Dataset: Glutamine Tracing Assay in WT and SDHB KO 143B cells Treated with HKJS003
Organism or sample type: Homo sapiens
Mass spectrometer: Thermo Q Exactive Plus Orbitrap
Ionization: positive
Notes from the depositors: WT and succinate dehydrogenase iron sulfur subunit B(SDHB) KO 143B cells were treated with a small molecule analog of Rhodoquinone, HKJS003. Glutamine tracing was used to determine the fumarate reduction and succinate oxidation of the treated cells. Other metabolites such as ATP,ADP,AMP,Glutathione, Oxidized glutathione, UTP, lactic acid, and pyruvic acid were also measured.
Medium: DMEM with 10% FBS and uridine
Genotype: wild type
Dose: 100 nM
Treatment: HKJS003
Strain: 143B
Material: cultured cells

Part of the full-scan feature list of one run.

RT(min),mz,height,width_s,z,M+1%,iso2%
7.65,446.054,8.1e5,12,-,-,-
7.65,499.057,7.1e5,13,-,-,-
7.65,501.054,5.6e5,13,-,-,-
7.65,497.060,5.6e5,13,-,-,-
7.70,282.119,6.5e5,10,1,13,-
7.72,74.061,3.4e6,6,-,-,-
7.74,212.095,1.5e7,35,-,-,-
7.74,289.157,1.8e6,14,-,-,-
7.74,214.091,7.0e5,33,1,7,-
7.74,205.069,5.5e5,6,-,-,-
7.77,164.030,1.3e6,13,-,-,-
7.77,263.074,8.3e5,10,1,10,-
7.77,148.043,6.6e5,10,-,-,-
7.77,247.140,6.5e5,10,1,13,-
7.79,260.172,6.6e5,11,-,-,-
7.79,194.103,5.9e5,11,-,-,-
7.79,406.132,5.7e5,11,1,25,-
7.82,234.077,4.2e6,11,1,8,4
7.82,391.102,8.7e5,10,1,24,-
7.82,250.051,8.0e5,13,-,-,-
7.84,120.066,7.0e7,11,1,4,1
7.84,102.055,1.4e7,11,1,4,1
7.84,74.061,1.3e7,9,1,3,-
7.84,213.099,1.4e6,37,-,-,-
7.84,132.066,1.2e6,4,-,-,-
7.84,203.053,1.1e6,13,1,9,-
7.84,104.071,6.7e5,13,-,-,-
7.84,380.151,6.0e5,10,1,22,-
7.86,110.072,3.6e6,6,1,6,-
7.86,251.124,1.4e6,10,1,10,-
7.86,335.095,1.1e6,9,1,12,-
7.86,258.134,8.5e5,10,-,-,-
7.86,86.097,8.0e5,16,-,-,-
7.86,214.067,5.8e5,11,-,-,-
7.89,74.097,1.6e7,24,-,-,-
7.89,104.107,1.8e6,6,-,-,-
7.89,97.077,5.9e5,14,-,-,-
7.91,156.077,1.8e7,10,1,7,1
7.93,280.092,3.3e7,10,1,8,1
7.93,221.019,8.5e5,10,-,-,-
7.96,132.066,4.6e6,10,1,5,-
7.96,296.066,4.2e6,11,1,11,9
7.96,134.081,1.3e6,7,-,-,-
7.96,269.095,1.2e6,11,2,18,-
7.96,114.092,6.0e5,145,-,-,-
7.98,132.072,2.8e6,13,-,-,-
7.98,397.646,1.2e6,10,1,22,-
7.98,336.087,1.2e6,17,-,-,-
7.98,86.061,6.4e5,16,-,-,-
8.01,537.195,1.2e7,11,1,21,4
8.01,526.198,5.7e6,10,2,53,-
8.01,553.169,1.2e6,11,-,-,-
8.01,132.088,8.4e5,14,-,-,-
8.01,125.000,7.4e5,7,-,-,-
8.01,258.141,6.5e5,11,-,-,-
8.01,263.146,5.5e5,7,-,-,-
8.03,794.298,2.5e6,9,1,28,-
8.03,114.067,2.4e6,9,1,6,-
8.03,654.749,2.0e6,10,2,59,-
8.03,86.097,1.0e6,10,-,-,-
8.03,665.746,6.2e5,7,2,48,-
8.05,132.077,4.4e8,14,1,0,-
8.05,133.074,5.1e6,14,1,6,-
8.05,91.053,2.1e6,11,-,-,-
8.05,772.316,5.5e5,7,-,-,-
8.08,258.110,5.7e8,14,1,9,1
8.08,515.213,3.3e7,11,1,17,4
8.08,133.080,2.0e7,14,1,2,-
8.08,90.055,1.3e7,11,1,3,-
8.08,104.107,1.0e7,13,1,7,-
8.08,389.180,5.0e6,11,1,14,-
8.08,89.055,4.1e6,4,-,-,-
8.08,284.107,3.5e6,13,1,8,-
8.08,362.084,3.4e6,13,-,-,-
8.08,184.073,2.2e6,17,-,-,-
8.08,262.103,2.0e6,10,2,25,-
8.08,446.159,1.5e6,14,-,-,-
8.08,283.110,1.1e6,11,-,-,-
8.08,523.199,6.5e5,13,1,20,-
8.08,398.148,5.4e5,11,2,49,-
8.08,646.283,5.3e5,7,-,-,-
8.10,259.108,1.7e6,17,-,-,-
8.10,136.077,1.2e6,7,-,-,-
8.10,125.000,1.1e6,6,-,-,-
8.10,230.186,7.9e5,13,-,-,-
8.10,361.087,7.3e5,11,-,-,-
8.12,258.067,5.5e5,11,-,-,-
8.15,104.107,6.9e6,7,1,10,-
8.15,129.066,2.8e6,11,-,-,-
8.17,89.055,9.6e7,6,-,-,-
8.17,135.066,1.7e6,7,-,-,-
8.17,83.061,8.3e5,6,-,-,-
8.17,405.209,5.6e5,11,-,-,-
8.19,130.159,6.4e6,11,-,-,-
8.19,316.140,1.3e6,13,-,-,-
8.19,154.078,1.2e6,18,-,-,-
8.19,348.070,8.2e5,11,-,-,-
8.19,136.055,7.3e5,11,-,-,-
8.22,126.022,1.1e7,8,-,-,-
8.22,154.081,5.2e6,8,-,-,-
8.22,136.058,4.0e6,7,-,-,-
8.22,110.072,3.8e6,13,-,-,-
8.22,307.167,6.9e5,17,-,-,-
8.22,229.119,5.9e5,10,-,-,-
8.24,107.079,1.4e7,8,-,-,-
8.24,170.058,6.5e6,14,1,5,-
8.24,134.057,2.0e6,14,-,-,-
8.24,136.076,1.7e6,7,-,-,-
8.24,132.102,1.5e6,65,-,-,-
8.24,72.081,1.3e6,46,-,-,-
8.24,155.094,1.2e6,13,-,-,-
8.24,89.052,1.2e6,8,-,-,-
8.24,154.098,9.0e5,17,-,-,-
8.24,154.070,8.7e5,13,-,-,-
8.24,136.049,7.5e5,13,-,-,-
8.24,101.071,6.6e5,13,-,-,-
8.24,167.049,6.3e5,14,-,-,-
8.24,82.052,6.1e5,17,-,-,-
8.26,130.050,2.1e7,16,1,5,-
8.26,153.090,9.8e6,14,-,-,-
8.26,84.045,4.5e6,13,-,-,-
8.29,154.087,7.5e8,14,1,0,1
8.29,136.064,6.2e8,14,1,0,1
8.29,89.055,1.5e8,10,-,-,-
8.29,177.090,3.9e7,16,1,3,1
8.29,153.084,3.3e7,14,-,-,-
8.29,135.061,2.7e7,14,-,-,-
8.29,147.077,2.3e7,16,1,6,-
8.29,107.079,1.5e7,13,-,-,-
8.29,126.022,1.1e7,7,-,-,-
8.29,664.117,9.7e6,13,1,27,7
8.29,107.066,2.4e6,14,-,-,-
8.29,171.076,1.3e6,16,-,-,-
8.29,83.060,1.3e6,14,-,-,-
8.29,88.058,8.3e5,23,-,-,-
8.29,363.087,5.4e5,6,-,-,-
8.31,88.052,4.7e6,13,-,-,-
8.31,152.081,2.6e6,14,-,-,-
8.31,176.087,1.9e6,14,-,-,-
8.31,110.027,1.7e6,13,-,-,-
8.31,130.082,1.3e6,14,-,-,-
8.31,180.103,5.8e5,14,-,-,-
8.34,123.056,2.3e6,17,-,-,-
8.34,146.092,2.2e6,14,-,-,-
8.34,90.092,1.2e6,28,-,-,-
8.34,136.052,8.9e5,7,-,-,-
8.34,154.073,8.8e5,14,-,-,-
8.34,137.068,7.1e5,18,-,-,-
8.36,89.055,1.2e8,7,-,-,-
8.36,154.101,7.6e5,16,-,-,-
8.38,110.072,3.4e6,4,-,-,-
8.41,74.097,1.7e7,28,-,-,-
8.41,146.165,1.7e6,44,1,10,-
8.43,176.069,5.2e6,13,-,-,-
8.43,136.077,6.6e5,7,-,-,-
8.43,158.059,5.7e5,13,-,-,-
8.45,111.092,1.4e6,43,-,-,-
8.45,195.088,1.2e6,9,-,-,-
8.45,190.071,7.5e5,9,-,-,-
8.45,196.085,5.7e5,9,-,-,-
8.48,113.108,2.3e6,112,-,-,-
8.50,110.072,4.4e6,9,-,-,-
8.52,90.056,5.2e6,11,-,-,-
8.57,74.097,2.1e7,23,-,-,-
8.57,336.087,2.0e6,17,-,-,-
8.57,139.123,1.8e6,116,-,-,-
8.57,104.071,1.4e6,9,1,5,82
8.57,361.183,1.4e6,11,1,14,21
8.57,72.081,1.3e6,28,-,-,-
8.57,131.047,8.4e5,6,-,-,-
8.57,152.074,8.3e5,6,-,-,-
8.57,90.092,6.6e5,7,-,-,-
8.57,153.071,6.1e5,4,-,-,-
8.60,88.058,9.1e6,4,-,-,-
8.60,118.087,8.6e6,153,-,-,-
8.60,110.072,6.1e6,6,1,6,-
8.60,88.076,3.8e6,7,-,-,-
8.60,335.090,3.8e6,17,-,-,-
8.60,106.050,2.8e6,14,-,-,-
8.60,330.073,2.7e6,17,-,-,-
8.60,179.049,2.0e6,11,-,-,-
8.60,227.114,1.2e6,13,1,9,-
8.60,83.061,8.8e5,14,-,-,-
8.60,312.098,7.6e5,11,-,-,-
8.60,331.069,6.4e5,17,-,-,-
8.62,313.108,4.4e7,11,-,-,-
8.62,308.091,3.3e7,13,1,6,4
8.62,156.077,2.5e7,37,1,7,1
8.62,314.105,2.5e7,11,1,2,5
8.62,309.088,7.5e6,13,-,-,-
8.62,315.102,2.5e6,11,1,14,-
8.62,311.102,1.9e6,11,-,-,-
8.64,111.092,1.6e6,30,-,-,-
8.64,312.105,1.6e6,14,-,-,-
8.64,100.113,8.3e5,103,-,-,-
8.64,351.064,7.8e5,17,-,-,-
8.64,95.061,5.7e5,27,-,-,-
8.67,212.095,8.3e6,31,-,-,-
8.67,110.072,5.4e6,7,-,-,-
8.67,76.040,5.7e5,11,-,-,-
8.69,89.055,2.6e7,11,-,-,-
8.69,130.050,1.2e7,11,1,7,8
8.69,131.047,6.3e6,11,1,7,9
8.69,106.050,2.8e6,6,-,-,-
8.71,153.077,1.5e8,11,1,0,1
8.71,154.074,9.6e7,11,1,0,-
8.71,135.067,4.8e7,11,-,-,-
8.71,148.061,3.3e7,11,1,7,8
8.71,88.058,3.3e7,8,-,-,-
8.71,149.058,1.9e7,11,1,8,8
8.71,106.069,9.3e6,11,-,-,-
8.71,399.145,8.1e6,10,1,12,12
8.71,151.071,8.1e6,11,-,-,-
8.71,152.074,6.6e6,11,-,-,-
8.71,107.066,6.1e6,11,-,-,-
8.71,84.045,6.0e6,10,1,8,6
8.71,152.068,5.3e6,11,1,6,14
8.71,85.042,3.7e6,11,1,10,-
8.71,216.063,3.7e6,11,1,5,-
8.71,176.093,3.4e6,11,-,-,-
8.71,133.060,2.6e6,11,-,-,-
8.71,134.063,2.2e6,8,-,-,-
8.71,102.055,2.0e6,11,1,10,-
8.71,86.052,1.9e6,11,-,-,-
8.71,134.057,1.7e6,11,-,-,-
8.71,87.049,1.3e6,11,-,-,-
8.71,87.055,1.3e6,11,-,-,-
8.71,103.052,1.2e6,11,-,-,-
8.71,136.051,8.9e5,11,-,-,-
8.71,402.135,8.0e5,10,-,-,-
8.71,104.062,6.6e5,11,-,-,-
8.71,118.061,6.4e5,10,-,-,-
8.74,86.097,1.7e6,7,-,-,-
8.74,246.156,6.2e5,11,-,-,-
8.74,518.157,5.4e5,6,-,-,-
8.76,262.051,5.6e6,36,-,-,-
8.76,171.077,7.3e5,13,-,-,-
8.78,176.103,1.5e6,16,-,-,-
8.78,159.077,1.4e6,16,-,-,-
8.78,222.029,7.3e5,8,-,-,-
8.81,206.055,4.1e6,20,1,5,-
8.81,98.985,1.1e6,18,-,-,-
8.81,184.057,9.1e5,18,-,-,-
8.81,184.092,7.0e5,6,-,-,-
8.81,140.011,5.8e5,20,-,-,-
8.81,183.993,5.5e5,16,-,-,-
8.83,125.000,2.8e6,17,-,-,-
8.83,86.097,2.5e6,8,-,-,-
8.83,389.122,2.0e6,16,-,-,-
8.83,395.161,9.0e5,23,-,-,-
8.83,378.124,6.2e5,13,2,35,-
8.83,582.211,5.5e5,13,-,-,-
8.85,184.073,6.4e8,17,1,5,1
8.85,367.139,1.3e8,16,1,11,2
8.85,185.071,2.1e6,20,1,10,-
8.85,162.076,1.2e6,13,-,-,-
8.88,104.107,2.1e6,13,-,-,-
8.88,572.188,1.0e6,10,-,-,-
8.88,733.272,6.8e5,10,-,-,-
8.90,550.206,7.4e6,10,1,18,-
8.90,184.080,3.2e6,18,-,-,-
8.90,184.085,1.9e6,17,-,-,-
8.90,184.090,1.5e6,9,-,-,-
8.90,184.098,1.5e6,6,-,-,-
8.90,184.060,1.3e6,18,-,-,-
8.90,184.047,1.0e6,13,-,-,-
8.90,166.026,7.1e5,17,-,-,-
8.95,74.097,1.8e7,4,-,-,-
8.95,427.106,3.2e6,18,-,-,-
9.02,74.097,2.0e7,6,1,5,-
9.02,136.064,3.6e6,10,-,-,-
9.02,113.108,2.3e6,103,-,-,-
9.02,428.037,7.9e5,13,1,14,-
9.04,138.055,7.1e5,6,-,-,-
9.07,74.097,1.8e7,9,1,5,-
9.07,395.109,1.6e6,10,1,10,-
9.09,132.077,6.0e5,7,-,-,-
9.12,212.043,1.7e7,11,1,4,1
9.14,74.097,1.8e7,4,-,-,-
9.14,608.089,4.8e6,13,1,50,13
9.14,111.092,1.5e6,16,-,-,-
9.14,405.010,9.6e5,13,-,-,-
9.14,422.036,6.7e5,13,1,11,-
9.16,204.087,3.8e6,11,1,9,3
9.16,138.055,1.9e6,10,1,7,-
9.16,205.084,1.4e6,11,1,8,-
9.16,611.093,9.3e5,13,1,22,10
9.16,139.052,6.7e5,10,-,-,-
9.16,207.091,6.1e5,11,1,14,-
9.16,245.113,5.3e5,14,-,-,-
9.19,74.097,1.7e7,4,-,-,-
9.19,114.067,2.0e6,14,-,-,-
9.19,187.073,7.0e5,11,1,7,-
9.19,144.066,6.4e5,11,-,-,-
9.26,74.097,1.7e7,7,-,-,-
9.31,90.092,7.8e5,54,-,-,-
9.33,74.097,1.5e7,6,-,-,-
9.33,123.041,1.0e6,36,1,5,-
9.36,110.072,1.3e6,14,-,-,-
9.38,277.140,5.2e6,12,1,12,2
9.38,282.156,2.4e6,12,1,6,1
9.40,123.041,1.1e6,48,-,-,-
9.40,72.081,1.0e6,7,-,-,-
9.40,299.122,7.8e5,10,1,15,-
9.40,262.151,6.4e5,9,1,11,12
9.43,156.077,5.4e6,16,1,7,1
9.43,146.165,1.3e6,9,1,7,-
9.43,232.141,1.3e6,9,1,9,15
9.50,75.101,7.1e5,6,-,-,-
9.55,104.107,6.4e6,9,-,-,-
9.62,132.102,1.1e6,13,-,-,-
9.62,335.074,7.8e5,13,1,10,-
9.67,74.097,1.7e7,27,-,-,-
9.67,104.107,1.0e7,7,-,-,-
9.67,223.075,7.4e6,14,1,8,5
9.67,131.163,5.6e5,12,-,-,-
9.69,111.092,1.3e6,24,-,-,-
9.69,114.092,6.4e5,33,-,-,-
9.69,86.097,5.6e5,56,-,-,-
9.74,132.102,1.0e6,7,-,-,-
9.76,75.100,8.6e5,7,-,-,-
9.79,315.130,6.2e5,12,-,-,-
9.84,74.097,1.7e7,12,-,-,-
9.86,105.111,5.4e5,9,-,-,-
9.88,88.076,4.1e6,6,-,-,-
9.88,132.102,1.0e6,7,-,-,-
9.91,74.097,1.6e7,9,-,-,-
9.91,508.004,3.7e6,14,1,17,9
9.93,529.971,6.1e5,14,1,30,26
9.96,132.102,1.0e6,48,-,-,-
9.98,405.010,3.5e6,13,1,10,3
9.98,186.016,6.2e5,13,-,-,-
10.00,584.089,1.7e6,14,1,22,5
10.00,422.036,1.3e6,13,1,9,3
10.03,74.097,1.7e7,10,1,4,-
10.03,88.076,4.0e6,16,-,-,-
10.03,111.092,1.2e6,10,-,-,-
10.05,104.107,1.5e7,29,1,6,-
10.13,90.092,7.8e5,9,-,-,-
10.15,72.081,9.6e5,48,-,-,-
10.17,111.092,1.2e6,138,-,-,-
10.20,158.154,1.6e6,129,-,-,-
10.22,265.112,2.7e6,35,1,13,4
10.22,283.019,1.1e6,13,1,9,-
10.22,127.039,8.8e5,12,1,8,-
10.22,225.016,8.1e5,12,1,6,-
10.22,90.092,7.8e5,9,-,-,-
10.22,306.095,7.0e5,12,1,8,-
10.22,100.113,6.6e5,19,-,-,-
10.22,243.027,5.5e5,12,-,-,-
10.25,305.098,1.2e6,12,1,8,4
10.25,350.156,1.0e6,12,1,16,-
10.25,114.067,5.5e5,26,1,6,-
10.32,74.097,1.7e7,12,1,5,-
10.32,122.072,8.7e5,39,1,7,-
10.32,288.134,5.3e5,12,-,-,-
10.42,74.097,1.5e7,9,-,-,-
10.44,156.077,1.4e6,13,-,-,-
10.44,123.041,1.0e6,23,-,-,-
10.44,397.165,8.8e5,26,1,17,7
10.46,74.097,1.5e7,4,-,-,-
10.46,90.092,7.7e5,13,-,-,-
10.49,104.107,1.8e6,6,-,-,-
10.51,74.097,1.4e7,7,-,-,-
10.54,203.150,1.7e6,17,1,8,-
10.56,242.642,1.4e6,15,2,26,-
10.58,74.097,1.6e7,7,-,-,-
10.68,123.041,9.9e5,26,-,-,-
10.73,156.077,1.5e6,16,-,-,-
10.78,139.123,1.4e6,38,-,-,-
10.80,618.177,1.4e6,10,-,-,-
10.80,619.174,1.3e6,10,1,40,14
10.80,624.191,1.2e6,10,1,44,14
10.80,623.193,9.1e5,13,-,-,-
10.85,74.097,1.7e7,15,-,-,-
10.85,90.092,8.6e5,35,-,-,-
10.85,132.102,7.7e5,33,-,-,-
10.88,249.072,5.6e5,12,1,10,-
10.92,484.976,1.4e6,15,1,12,4
10.92,502.003,9.0e5,15,1,12,-
11.00,74.097,1.5e7,6,-,-,-
11.00,104.107,9.9e5,6,-,-,-
11.02,131.163,6.1e5,10,-,-,-
11.05,88.076,4.0e6,10,-,-,-
11.12,74.097,1.7e7,12,-,-,-
11.12,88.076,4.4e6,20,-,-,-
11.22,74.097,1.6e7,16,-,-,-
11.24,104.107,8.2e5,6,-,-,-
11.29,136.064,3.5e6,6,-,-,-
11.29,189.160,2.2e6,16,1,10,-
11.29,258.110,1.6e6,6,-,-,-
11.29,123.041,1.1e6,26,-,-,-
11.29,89.055,1.0e6,6,-,-,-
11.29,132.077,8.0e5,7,1,7,-
11.39,116.071,1.5e6,20,1,7,-
11.39,133.097,1.3e6,17,1,6,-
11.43,100.113,6.4e5,67,-,-,-
11.58,377.052,5.8e5,54,-,-,-
11.63,369.250,5.6e5,22,1,20,-
11.70,74.097,1.7e7,35,-,-,-
